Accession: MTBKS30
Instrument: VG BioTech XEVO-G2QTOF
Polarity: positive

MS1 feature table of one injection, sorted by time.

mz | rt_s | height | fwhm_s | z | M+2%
625.176 | 246 | 9.1e2 | 1 | 1 | 18
121.101 | 246 | 3.7e2 | 1 | - | -
134.104 | 246 | 6.5e2 | 3 | - | -
372.206 | 247 | 8.3e2 | 2 | 1 | -
373.221 | 247 | 6.8e2 | 3 | - | -
899.232 | 247 | 5.3e2 | 2 | - | -
899.217 | 247 | 7.1e2 | 3 | 1 | -
149.132 | 247 | 6.1e2 | 2 | - | -
535.288 | 247 | 3.6e2 | 1 | - | -
899.202 | 247 | 5.9e2 | 2 | 1 | -
224.163 | 247 | 3.6e2 | 2 | - | -
173.132 | 247 | 7.4e2 | 2 | - | -
447.094 | 247 | 5.2e2 | 2 | - | -
110.019 | 247 | 5.6e2 | 3 | - | -
353.197 | 247 | 4.5e2 | 2 | - | -
193.156 | 247 | 5.7e2 | 1 | - | -
285.040 | 247 | 3.8e2 | 2 | - | -
625.174 | 248 | 9.9e2 | 1 | 1 | -
466.106 | 248 | 6.6e2 | 1 | - | -
211.174 | 248 | 8.5e2 | 1 | - | -
982.352 | 248 | 6.5e2 | 1 | - | -
571.206 | 248 | 6.5e2 | 1 | - | -
503.247 | 248 | 3.7e2 | 1 | - | -
578.311 | 248 | 1.0e3 | 1 | - | -
982.379 | 248 | 4.1e2 | 1 | - | -
448.097 | 248 | 6.4e2 | 4 | - | -
158.958 | 248 | 5.2e2 | 2 | - | -
606.281 | 248 | 4.8e2 | 1 | - | -
221.154 | 248 | 3.7e2 | 1 | - | -
447.090 | 249 | 6.5e2 | 2 | - | -
578.326 | 249 | 4.2e2 | 1 | - | -
372.205 | 249 | 3.8e2 | 1 | - | -
285.040 | 249 | 4.9e2 | 1 | - | -
315.140 | 249 | 5.0e2 | 2 | - | -
449.062 | 249 | 4.0e2 | 1 | - | -
981.366 | 249 | 3.7e2 | 1 | - | -
452.120 | 249 | 8.2e2 | 0 | - | -
898.209 | 249 | 7.4e2 | 1 | - | -
137.094 | 249 | 5.3e2 | 1 | - | -
477.196 | 249 | 4.7e2 | 2 | - | -
210.154 | 249 | 3.8e2 | 1 | - | -
576.265 | 250 | 6.8e2 | 3 | - | -
371.201 | 251 | 6.0e2 | 2 | - | -
653.154 | 251 | 3.5e2 | 2 | - | -
175.148 | 251 | 5.6e2 | 2 | - | -
648.211 | 251 | 4.5e2 | 4 | - | -
671.167 | 251 | 4.1e2 | 3 | - | -
595.151 | 251 | 3.6e2 | 2 | - | -
177.051 | 251 | 3.5e2 | 2 | - | -
158.961 | 252 | 9.5e2 | 8 | - | -
503.261 | 252 | 5.6e2 | 1 | - | -
869.351 | 252 | 5.7e2 | 1 | - | -
207.064 | 252 | 3.5e2 | 3 | - | -
706.234 | 252 | 3.5e2 | 1 | - | -
451.108 | 252 | 7.3e2 | 1 | 1 | -
613.188 | 252 | 5.2e2 | 1 | - | -
834.280 | 252 | 5.2e2 | 1 | 1 | -
869.333 | 252 | 4.4e2 | 1 | - | -
503.249 | 253 | 1.1e3 | 3 | - | -
613.199 | 253 | 5.0e2 | 3 | - | -
582.210 | 253 | 3.7e2 | 4 | 1 | -
371.207 | 253 | 9.2e2 | 2 | 1 | -
595.182 | 253 | 4.1e2 | 2 | - | -
706.202 | 253 | 3.9e2 | 0 | - | -
371.197 | 253 | 3.7e2 | 1 | - | -
207.160 | 254 | 3.6e2 | 2 | - | -
163.039 | 254 | 7.6e2 | 7 | - | -
834.269 | 254 | 5.0e2 | 2 | 1 | -
652.247 | 254 | 3.9e2 | 1 | - | -
553.109 | 254 | 5.0e2 | 1 | - | -
648.220 | 254 | 4.9e2 | 2 | 1 | -
705.202 | 254 | 4.5e2 | 1 | - | -
301.035 | 254 | 5.0e2 | 2 | - | -
620.250 | 254 | 6.6e2 | 2 | 1 | -
581.213 | 255 | 8.2e2 | 1 | - | -
553.103 | 255 | 4.3e2 | 1 | - | -
834.256 | 255 | 4.0e2 | 1 | - | -
225.146 | 255 | 5.6e2 | 1 | 1 | -
652.242 | 255 | 4.9e2 | 1 | - | -
637.246 | 255 | 9.7e2 | 3 | - | -
451.120 | 255 | 4.0e2 | 1 | - | -
455.185 | 255 | 6.0e2 | 1 | - | -
274.097 | 255 | 4.3e2 | 1 | - | -
339.107 | 255 | 6.7e2 | 1 | - | -
167.035 | 255 | 5.8e2 | 2 | - | -
455.197 | 256 | 3.8e2 | 2 | - | -
329.052 | 256 | 7.1e2 | 3 | - | -
664.210 | 256 | 4.1e2 | 3 | - | -
301.033 | 256 | 4.0e2 | 1 | - | -
274.091 | 256 | 8.6e2 | 3 | - | -
473.203 | 256 | 6.6e2 | 2 | - | -
339.111 | 256 | 6.1e2 | 2 | - | -
620.261 | 256 | 4.0e2 | 1 | - | -
225.149 | 256 | 8.1e2 | 4 | - | -
416.266 | 256 | 5.1e2 | 1 | - | -
229.097 | 256 | 4.8e2 | 1 | - | -
227.081 | 256 | 6.2e2 | 3 | - | -
109.102 | 256 | 4.3e2 | 1 | - | -
295.093 | 257 | 7.1e2 | 3 | 1 | -
303.087 | 257 | 3.9e2 | 1 | - | -
409.165 | 257 | 4.9e2 | 2 | - | -
275.094 | 257 | 4.6e2 | 1 | - | -
581.199 | 257 | 3.7e2 | 1 | - | -
372.211 | 257 | 1.1e3 | 3 | - | -
494.190 | 257 | 9.2e2 | 1 | 1 | -
193.158 | 257 | 9.0e2 | 2 | - | -
473.207 | 257 | 5.7e2 | 1 | - | -
705.280 | 257 | 4.2e2 | 1 | - | -
465.185 | 257 | 4.0e2 | 1 | 1 | -
724.298 | 257 | 3.7e2 | 1 | - | -
741.407 | 257 | 5.1e2 | 2 | - | -
293.104 | 257 | 5.0e2 | 0 | - | -
305.149 | 257 | 4.5e2 | 2 | - | -
339.105 | 257 | 4.1e2 | 1 | - | -
494.198 | 257 | 8.5e2 | 1 | - | -
236.143 | 258 | 1.1e3 | 3 | - | -
225.146 | 258 | 5.7e2 | 1 | - | -
579.187 | 258 | 4.2e2 | 2 | - | -
465.187 | 258 | 5.4e2 | 1 | - | -
723.287 | 258 | 9.1e2 | 2 | - | -
237.145 | 258 | 3.9e2 | 1 | - | -
841.346 | 258 | 3.9e2 | 1 | - | -
707.242 | 258 | 3.8e2 | 2 | - | -
529.203 | 258 | 3.7e2 | 2 | - | -
651.231 | 258 | 1.1e3 | 3 | - | -
628.175 | 258 | 6.1e2 | 2 | 1 | -
167.034 | 258 | 5.0e2 | 2 | - | -
265.107 | 259 | 5.8e2 | 1 | - | -
610.172 | 259 | 4.7e2 | 2 | - | -
110.019 | 259 | 3.9e2 | 1 | - | -
652.218 | 259 | 3.8e2 | 1 | - | -
651.241 | 259 | 1.0e3 | 1 | - | -
723.278 | 259 | 8.2e2 | 1 | - | -
786.207 | 259 | 4.4e2 | 1 | - | -
205.086 | 259 | 9.5e2 | 3 | - | -
494.180 | 259 | 4.7e2 | 1 | 1 | -
402.158 | 259 | 6.7e2 | 1 | - | -
656.179 | 259 | 3.6e2 | 2 | - | -
648.211 | 259 | 8.5e2 | 1 | - | -
450.113 | 259 | 7.7e2 | 3 | - | -
652.238 | 259 | 6.8e2 | 1 | - | -
841.352 | 259 | 3.5e2 | 1 | - | -
402.165 | 259 | 5.9e2 | 2 | - | -
375.156 | 259 | 4.4e2 | 2 | - | -
656.171 | 259 | 4.0e2 | 2 | - | -
638.173 | 259 | 3.9e2 | 2 | - | -
383.153 | 259 | 3.9e2 | 2 | - | -
265.107 | 260 | 1.1e3 | 1 | - | -
609.164 | 260 | 1.0e3 | 1 | - | -
450.107 | 260 | 6.4e2 | 1 | - | -
292.099 | 260 | 4.8e2 | 1 | - | -
177.054 | 260 | 6.3e2 | 3 | - | -
235.097 | 260 | 5.0e2 | 2 | - | -
620.217 | 260 | 6.5e2 | 2 | - | -
265.110 | 260 | 9.3e2 | 1 | - | -
236.149 | 260 | 3.6e2 | 1 | - | -
627.172 | 260 | 4.5e2 | 1 | - | -
637.163 | 261 | 1.0e3 | 1 | - | -
265.105 | 261 | 7.8e2 | 1 | - | -
652.227 | 261 | 4.1e2 | 1 | 1 | -
655.164 | 261 | 6.7e2 | 1 | - | -
163.148 | 261 | 3.8e2 | 1 | - | -
566.159 | 261 | 3.6e2 | 2 | - | -
207.139 | 261 | 8.6e2 | 1 | - | -
205.082 | 261 | 3.9e2 | 1 | - | -
666.215 | 261 | 9.9e2 | 1 | - | -
225.147 | 262 | 4.1e2 | 1 | - | -
551.101 | 262 | 4.7e2 | 1 | - | -
501.200 | 262 | 3.5e2 | 1 | - | -
450.110 | 262 | 6.5e2 | 2 | - | -
705.222 | 262 | 4.5e2 | 1 | - | -
459.161 | 262 | 3.6e2 | 2 | - | -
708.287 | 262 | 3.5e2 | 2 | - | -
149.133 | 262 | 6.3e2 | 2 | - | -
303.049 | 262 | 4.9e2 | 3 | - | -
620.240 | 262 | 4.4e2 | 1 | - | -
210.157 | 262 | 9.1e2 | 3 | - | -
416.264 | 262 | 8.1e2 | 3 | - | -
535.226 | 262 | 4.3e2 | 1 | - | -
173.131 | 262 | 4.0e2 | 1 | - | -
514.296 | 262 | 4.1e2 | 1 | - | -
535.216 | 262 | 6.7e2 | 1 | - | -
485.204 | 262 | 4.3e2 | 1 | - | -
705.233 | 263 | 4.5e2 | 2 | - | -
514.286 | 263 | 6.9e2 | 2 | - | -
141.091 | 263 | 4.5e2 | 4 | - | -
565.163 | 263 | 4.0e2 | 1 | - | -
207.067 | 263 | 7.6e2 | 1 | - | -
173.153 | 263 | 4.8e2 | 1 | - | -
288.062 | 263 | 4.2e2 | 1 | - | -
512.193 | 263 | 4.1e2 | 1 | - | -
207.140 | 263 | 3.7e2 | 2 | - | -
705.237 | 263 | 3.9e2 | 2 | - | -
173.135 | 263 | 3.7e2 | 1 | - | -
291.099 | 263 | 4.1e2 | 1 | - | -
582.206 | 263 | 3.9e2 | 3 | - | -
450.113 | 264 | 5.6e2 | 2 | - | -
225.149 | 264 | 4.4e2 | 3 | - | -
573.199 | 264 | 5.0e2 | 1 | - | -
563.193 | 264 | 4.8e2 | 3 | - | -
